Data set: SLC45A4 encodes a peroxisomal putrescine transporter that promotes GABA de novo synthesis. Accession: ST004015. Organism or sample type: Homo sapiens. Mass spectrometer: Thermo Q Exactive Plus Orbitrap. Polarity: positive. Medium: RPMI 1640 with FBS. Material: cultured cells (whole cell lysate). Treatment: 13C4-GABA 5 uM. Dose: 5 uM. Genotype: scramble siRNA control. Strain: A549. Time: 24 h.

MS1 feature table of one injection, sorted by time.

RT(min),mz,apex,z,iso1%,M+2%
11.91,237.093,8.0e4,-,-,-
11.91,168.154,5.8e4,-,-,-
11.91,304.022,3.4e4,-,-,-
11.92,137.065,3.9e4,-,-,-
11.93,304.031,1.4e5,-,-,-
11.93,347.995,6.4e4,-,-,-
11.94,262.050,5.6e4,-,-,-
11.94,207.058,4.2e4,-,-,-
11.94,222.029,3.8e4,-,-,-
11.94,367.139,3.3e4,-,-,-
11.94,228.037,1.1e5,-,-,-
11.94,128.174,8.7e4,-,-,-
11.94,242.126,5.1e4,-,-,-
11.94,195.134,4.9e4,-,-,-
11.94,202.143,3.7e4,-,-,-
11.94,411.056,3.5e4,-,-,-
11.97,326.013,1.5e5,-,-,-
11.98,310.040,4.6e4,-,-,-
11.98,127.143,1.7e5,-,-,-
11.99,297.114,5.4e4,-,-,-
12.03,112.087,6.8e4,-,-,-
12.03,176.116,5.0e4,-,-,-
12.03,319.096,3.6e4,-,-,-
12.03,197.100,3.6e4,-,-,-
12.04,119.118,1.1e5,-,-,-
12.05,288.058,6.4e4,-,-,-
12.06,129.113,4.9e4,-,-,-
12.09,130.097,2.2e5,-,-,-
12.15,127.098,9.1e4,-,-,-
12.23,528.939,3.4e4,-,-,-
12.24,506.957,5.7e4,-,-,-
12.26,502.002,1.5e5,-,-,-
12.26,484.975,5.4e4,-,-,-
12.44,286.248,3.4e4,-,-,-
12.45,337.104,3.5e4,-,-,-
12.47,161.116,3.6e4,-,-,-
12.49,173.078,3.6e4,-,-,-
12.50,261.109,1.0e5,-,-,-
12.51,233.078,3.4e4,-,-,-
12.53,121.102,5.7e4,-,-,-
12.53,121.124,1.4e5,-,-,-
12.53,138.128,1.4e5,-,-,-
12.54,76.103,5.6e4,-,-,-
12.59,157.083,3.3e4,-,-,-
12.65,133.097,9.4e4,-,-,-
12.65,140.141,5.5e4,-,-,-
12.68,91.114,5.1e4,-,-,-
12.73,613.158,9.1e4,-,-,-
12.77,316.911,3.2e4,-,-,-
12.77,138.136,8.5e4,-,-,-
12.78,177.145,3.3e4,-,-,-
12.79,147.113,1.2e5,-,-,-
12.79,199.127,3.8e4,-,-,-
12.79,136.121,3.4e4,-,-,-
12.80,92.131,1.1e5,-,-,-
12.81,187.191,8.8e4,-,-,-
12.82,483.991,7.9e4,-,-,-
12.85,110.142,7.0e4,-,-,-
12.85,107.142,3.1e4,-,-,-
12.92,158.996,7.3e4,-,-,-
12.92,204.015,3.2e4,-,-,-
12.92,116.986,3.1e4,-,-,-
12.95,260.044,4.7e4,-,-,-
12.95,523.997,5.0e4,-,-,-
12.99,376.923,5.5e4,-,-,-
13.00,379.993,3.7e4,-,-,-
13.01,177.007,4.3e4,-,-,-
13.02,338.967,1.4e5,-,-,-
13.02,398.904,5.0e4,-,-,-
13.03,297.990,5.4e4,-,-,-
13.03,420.970,1.0e5,-,-,-
13.05,203.223,1.2e5,-,-,-
13.05,502.973,4.2e4,-,-,-
13.05,322.918,1.2e5,-,-,-
13.05,246.181,4.0e4,-,-,-
13.05,189.159,3.7e4,-,-,-
13.06,382.939,7.6e4,-,-,-
13.06,278.955,6.6e4,-,-,-
13.13,404.922,6.8e4,-,-,-
13.13,240.916,5.1e4,-,-,-
13.13,281.942,3.8e4,-,-,-
13.13,300.937,2.5e5,-,-,-
13.13,85.042,3.1e4,-,-,-
13.21,257.932,6.8e4,-,-,-
13.25,85.042,3.2e4,-,-,-
13.33,281.933,3.1e4,-,-,-
13.33,112.051,7.1e4,-,-,-
13.35,262.897,1.3e5,-,-,-
13.35,297.906,3.5e4,-,-,-
13.36,262.888,4.1e4,-,-,-
13.37,382.855,4.4e4,-,-,-
13.37,259.951,4.0e4,-,-,-
13.38,142.938,2.7e5,-,-,-
13.38,144.102,6.1e4,-,-,-
13.39,284.879,6.1e4,-,-,-
13.39,242.641,5.2e4,-,-,-
13.45,85.042,3.2e4,-,-,-
13.47,300.891,6.4e4,-,-,-
13.47,389.215,3.3e4,-,-,-
13.53,278.880,3.4e4,-,-,-
13.56,284.888,1.0e5,-,-,-
13.56,376.848,3.1e4,-,-,-
13.57,346.889,3.6e4,-,-,-
13.62,382.866,5.6e4,-,-,-
13.63,340.883,5.3e4,-,-,-
13.65,85.042,3.1e4,-,-,-
13.69,306.870,4.5e4,-,-,-
13.88,180.904,7.1e4,-,-,-
14.00,85.042,3.4e4,-,-,-
14.07,369.249,3.7e4,-,-,-
14.12,338.341,5.6e4,-,-,-
14.12,185.128,3.6e4,-,-,-
14.32,85.042,3.4e4,-,-,-
14.40,85.042,3.5e4,-,-,-
14.65,383.203,1.5e5,-,-,-
14.67,384.207,3.1e4,-,-,-
14.69,85.042,3.3e4,-,-,-
14.83,344.900,4.4e4,-,-,-
15.07,180.109,3.6e4,-,-,-
15.12,107.967,5.7e4,-,-,-
15.18,384.976,3.6e4,-,-,-
15.19,368.945,4.8e4,-,-,-
15.19,244.932,4.4e4,-,-,-
15.19,380.900,3.1e4,-,-,-
15.21,265.955,3.2e4,-,-,-
15.25,85.042,3.2e4,-,-,-
15.26,189.970,3.3e4,-,-,-
15.29,318.900,5.1e4,-,-,-
15.31,286.942,8.8e4,-,-,-
15.35,85.042,3.2e4,-,-,-
15.35,302.973,2.0e5,-,-,-
15.42,310.912,3.9e4,-,-,-
15.43,157.083,3.4e4,-,-,-
15.45,85.042,3.1e4,-,-,-
15.49,450.948,3.2e4,-,-,-
15.57,85.042,3.5e4,-,-,-
15.60,617.822,4.2e4,-,-,-
15.60,617.947,5.3e4,-,-,-
15.60,618.072,4.3e4,-,-,-
15.62,420.970,9.0e4,-,-,-
15.63,263.984,6.4e4,-,-,-
15.63,618.197,4.3e4,-,-,-
15.64,344.984,2.8e5,-,-,-
15.64,426.987,1.7e5,-,-,-
15.64,166.667,6.1e4,-,-,-
15.64,993.502,3.3e4,-,-,-
15.64,297.990,3.3e4,-,-,-
15.64,710.076,3.5e4,-,-,-
15.66,502.973,4.9e4,-,-,-
15.66,158.996,6.8e4,-,-,-
15.66,201.026,6.7e4,-,-,-
15.66,117.114,3.7e4,-,-,-
15.66,202.056,3.2e4,-,-,-
15.67,242.052,3.5e4,-,-,-
15.68,225.072,5.6e4,-,-,-
15.68,709.933,4.1e4,-,-,-
15.68,184.045,9.3e4,-,-,-
15.68,709.790,3.2e4,-,-,-
15.69,198.989,1.3e5,-,-,-
15.70,73.077,3.4e4,-,-,-
15.70,218.033,1.4e5,-,-,-
15.70,260.044,5.4e4,-,-,-
15.70,85.042,3.5e4,-,-,-
15.71,247.003,1.1e5,-,-,-
15.71,338.967,9.2e4,-,-,-
15.71,129.139,7.8e4,-,-,-
15.72,187.191,7.9e4,-,-,-
15.72,177.007,4.8e4,-,-,-
15.72,114.128,4.4e4,-,-,-
15.73,281.933,3.6e4,-,-,-
15.74,203.223,1.2e5,1,13,-
15.75,918.215,4.6e4,-,-,-
15.76,322.909,5.4e4,-,-,-
15.76,259.951,4.6e4,-,-,-
15.76,841.948,3.6e4,-,-,-
15.77,90.092,1.2e5,-,-,-
15.78,841.782,5.6e4,-,-,-
15.78,85.042,4.2e4,-,-,-
15.78,235.117,3.1e4,-,-,-
15.79,139.050,9.7e4,-,-,-
15.79,918.306,4.4e4,-,-,-
15.80,168.154,5.5e4,-,-,-
15.80,841.616,3.6e4,-,-,-
15.80,232.657,3.2e4,-,-,-
15.80,196.619,4.5e4,-,-,-
15.80,841.864,4.0e4,-,-,-
15.80,154.645,3.7e4,-,-,-
15.81,234.170,6.4e4,-,-,-
15.81,166.107,4.3e4,-,-,-
15.82,184.073,1.7e5,-,-,-
15.82,918.124,3.2e4,-,-,-
15.82,841.699,3.8e4,-,-,-
15.83,239.665,1.0e5,-,-,-
15.83,478.323,6.3e4,1,26,-
15.84,464.307,3.7e4,-,-,-
15.84,193.130,1.2e5,-,-,-
15.87,206.138,8.2e4,-,-,-
15.87,252.144,5.6e4,-,-,-
15.87,266.123,3.2e4,-,-,-
15.88,148.097,3.3e4,-,-,-
15.89,175.119,1.4e5,-,-,-
15.89,297.916,3.5e4,-,-,-
15.90,262.906,2.4e5,-,-,-
15.90,327.141,3.3e4,-,-,-
15.90,134.081,1.0e5,-,-,-
15.90,382.855,3.2e4,-,-,-
15.93,146.081,5.9e4,-,-,-
15.95,382.866,3.6e4,-,-,-
15.96,85.042,4.2e4,-,-,-
15.97,156.077,9.1e4,-,-,-
15.98,240.924,6.9e4,-,-,-
15.98,300.891,6.2e4,-,-,-
16.04,220.925,1.9e5,-,-,-
16.05,186.912,1.7e5,-,-,-
16.08,85.042,4.5e4,-,-,-
16.09,714.641,4.9e4,-,-,-
16.11,714.808,4.0e4,-,-,-
16.11,714.724,3.6e4,-,-,-
16.16,204.922,5.1e4,-,-,-
16.16,85.042,4.6e4,-,-,-
16.17,246.933,9.0e4,-,-,-
16.18,242.907,9.4e4,-,-,-
16.20,85.042,4.6e4,-,-,-
16.28,305.159,3.2e4,-,-,-
16.32,248.912,3.5e4,-,-,-
16.34,85.042,4.7e4,-,-,-
16.36,350.217,5.1e4,-,-,-
16.38,85.042,4.2e4,-,-,-
16.41,135.080,5.3e4,-,-,-
16.44,185.117,3.3e4,-,-,-
16.44,85.042,4.1e4,-,-,-
16.49,141.091,3.1e4,-,-,-
16.55,422.289,4.8e4,-,-,-
16.55,85.042,4.2e4,-,-,-
16.57,85.042,4.1e4,-,-,-
16.69,85.042,4.2e4,-,-,-
16.75,85.042,4.1e4,-,-,-
16.77,330.263,6.3e4,-,-,-
16.88,85.042,4.0e4,-,-,-
16.89,117.087,3.5e4,-,-,-
16.91,85.042,3.8e4,-,-,-
16.95,85.042,4.2e4,-,-,-
17.01,85.042,4.5e4,-,-,-
17.05,85.042,4.2e4,-,-,-
17.09,353.229,3.2e4,-,-,-
17.09,124.097,3.2e4,-,-,-
17.14,85.042,4.3e4,-,-,-
17.15,131.082,3.2e4,-,-,-
17.19,343.144,3.9e4,-,-,-
17.21,85.042,4.4e4,-,-,-
17.29,130.086,6.5e4,-,-,-
17.35,174.112,3.1e4,-,-,-
17.39,85.042,4.6e4,-,-,-
17.40,205.068,5.3e4,-,-,-
17.41,107.071,3.9e4,-,-,-
17.45,189.073,8.9e4,-,-,-
17.48,144.063,4.0e4,-,-,-
17.51,85.042,3.8e4,-,-,-
17.56,368.945,3.9e4,-,-,-
17.59,164.920,2.0e5,-,-,-
17.59,85.042,4.2e4,-,-,-
17.60,152.128,7.7e4,-,-,-
17.64,150.112,8.0e4,-,-,-
17.66,204.913,4.3e4,-,-,-
17.66,91.054,3.1e4,-,-,-
17.66,246.923,7.9e4,-,-,-
17.68,257.099,4.1e4,-,-,-
17.70,384.976,3.1e4,-,-,-
17.71,225.109,3.3e4,-,-,-
17.72,268.915,8.0e4,-,-,-
17.72,286.915,3.4e4,-,-,-
17.75,210.956,1.4e5,-,-,-
17.76,85.042,3.8e4,-,-,-
17.78,301.140,4.1e4,-,-,-
17.82,292.959,6.0e4,-,-,-
17.83,270.894,3.3e4,-,-,-
17.85,331.002,4.7e4,-,-,-
17.86,266.897,3.5e4,-,-,-
17.86,91.054,3.1e4,-,-,-
17.88,304.248,1.2e5,1,19,-
17.88,327.007,1.5e5,-,-,-
17.88,376.941,3.6e4,-,-,-
17.90,85.042,4.0e4,-,-,-
17.90,436.341,1.2e5,-,-,-
17.90,396.394,5.4e4,-,-,-
17.90,413.265,4.4e4,-,-,-
17.90,372.065,3.9e4,-,-,-
17.91,324.216,1.0e5,-,-,-
17.91,256.154,9.2e4,-,-,-
17.91,172.097,6.1e4,-,-,-
17.91,292.284,5.2e4,-,-,-
17.91,186.149,3.5e4,-,-,-
17.92,338.341,2.2e5,1,23,-
17.92,264.253,1.3e5,-,-,-
17.92,211.096,1.1e5,-,-,-
17.92,374.062,4.0e4,-,-,-
17.92,447.346,3.8e4,-,-,-
17.93,464.373,4.0e4,-,-,-
17.93,437.345,3.6e4,-,-,-
17.94,158.117,3.5e4,-,-,-
17.94,198.149,3.1e4,-,-,-
17.96,284.185,2.3e5,1,17,-
17.97,238.180,3.6e4,-,-,-
17.98,230.247,2.1e5,1,15,-
17.98,384.325,3.3e4,-,-,-
17.99,308.907,3.1e4,-,-,-
18.00,172.133,4.9e4,-,-,-
18.00,304.284,3.5e4,-,-,-
18.02,85.042,3.6e4,-,-,-
18.04,226.987,1.9e5,-,-,-
18.04,182.117,8.3e4,-,-,-
18.05,250.949,2.4e5,-,-,-
18.05,226.904,1.0e5,-,-,-
18.05,237.196,5.8e4,-,-,-
18.05,294.938,5.0e4,-,-,-
18.05,332.951,3.9e4,-,-,-
18.06,140.107,3.2e4,-,-,-
18.07,154.122,3.6e4,-,-,-
18.08,162.091,4.7e4,-,-,-
18.10,326.377,4.3e4,-,-,-
18.12,332.330,4.5e4,-,-,-
18.13,685.202,3.3e4,-,-,-
18.14,181.133,4.4e4,-,-,-
18.18,304.299,6.8e4,-,-,-
18.18,684.201,4.7e4,-,-,-
18.18,202.943,3.4e4,-,-,-
18.19,760.219,3.1e4,-,-,-
18.20,284.331,3.3e4,-,-,-
18.21,244.263,5.0e4,-,-,-
18.21,252.928,3.3e4,-,-,-
18.22,758.220,5.8e4,1,69,-
18.23,156.138,1.2e5,-,-,-
18.25,202.180,1.5e5,-,-,-
18.25,292.876,4.0e4,-,-,-
18.26,266.922,3.5e4,-,-,-
18.26,698.253,3.4e4,-,-,-
18.27,380.900,8.7e4,-,-,-
18.28,312.362,4.9e4,-,-,-
18.28,316.920,1.1e5,-,-,-
18.29,332.894,3.1e4,-,-,-
18.30,832.238,3.6e4,-,-,-
18.31,318.899,1.5e5,-,-,-
18.31,402.882,5.2e4,-,-,-
18.32,358.918,4.4e4,-,-,-
18.33,526.882,4.8e4,-,-,-
18.34,212.935,3.2e4,-,-,-
18.38,274.910,1.8e5,-,-,-
18.38,340.881,7.3e4,-,-,-
18.42,214.253,3.3e4,-,-,-
18.47,98.097,3.1e4,-,-,-
18.51,156.149,3.4e4,-,-,-
18.55,290.884,3.4e4,-,-,-
18.62,113.107,2.5e5,-,-,-
18.62,157.133,8.5e4,-,-,-
18.65,75.100,4.6e4,-,-,-
18.66,323.189,3.3e4,-,-,-
18.67,149.013,5.4e4,-,-,-
18.67,408.285,3.5e4,-,-,-
18.68,262.165,4.3e4,-,-,-
18.69,139.123,1.2e5,-,-,-
18.69,432.387,3.7e4,-,-,-
18.77,329.243,3.4e4,-,-,-
18.79,416.373,8.2e4,-,-,-
18.81,431.383,1.3e5,-,-,-
18.82,407.283,2.0e5,-,-,-
18.85,158.190,5.6e4,-,-,-
18.85,322.185,2.1e5,-,-,-
18.86,273.253,3.6e4,-,-,-
18.87,336.310,5.3e4,-,-,-
18.90,388.211,2.1e5,-,-,-
18.93,389.214,5.6e4,-,-,-
19.01,230.916,5.0e4,-,-,-
19.06,296.243,5.9e4,-,-,-
19.12,238.201,2.0e5,-,-,-
19.13,220.169,3.4e4,-,-,-
19.15,229.198,3.5e4,-,-,-
19.23,177.148,5.3e4,-,-,-
19.24,149.117,3.3e4,-,-,-
19.26,196.154,1.7e5,-,-,-
19.29,208.934,4.4e4,-,-,-
19.33,339.344,3.9e4,-,-,-
19.33,189.019,3.1e4,-,-,-
19.35,182.190,3.2e4,-,-,-
19.41,358.200,3.6e4,-,-,-
19.42,144.174,1.1e5,-,-,-
19.45,240.180,1.3e5,-,-,-
19.60,274.273,3.2e4,-,-,-
19.70,214.983,3.2e4,-,-,-
19.76,110.060,3.9e4,-,-,-
19.78,359.887,3.2e4,-,-,-
20.47,116.107,1.5e5,-,-,-
20.58,205.918,3.6e4,-,-,-
20.63,103.131,4.3e4,-,-,-
20.65,101.079,3.1e4,-,-,-
20.71,271.889,3.2e4,-,-,-
20.83,116.143,4.4e4,-,-,-
21.00,133.076,6.5e4,-,-,-
21.05,181.033,7.6e4,-,-,-
21.25,89.116,4.5e4,-,-,-
21.58,128.143,6.1e4,-,-,-
21.64,73.077,9.5e4,-,-,-
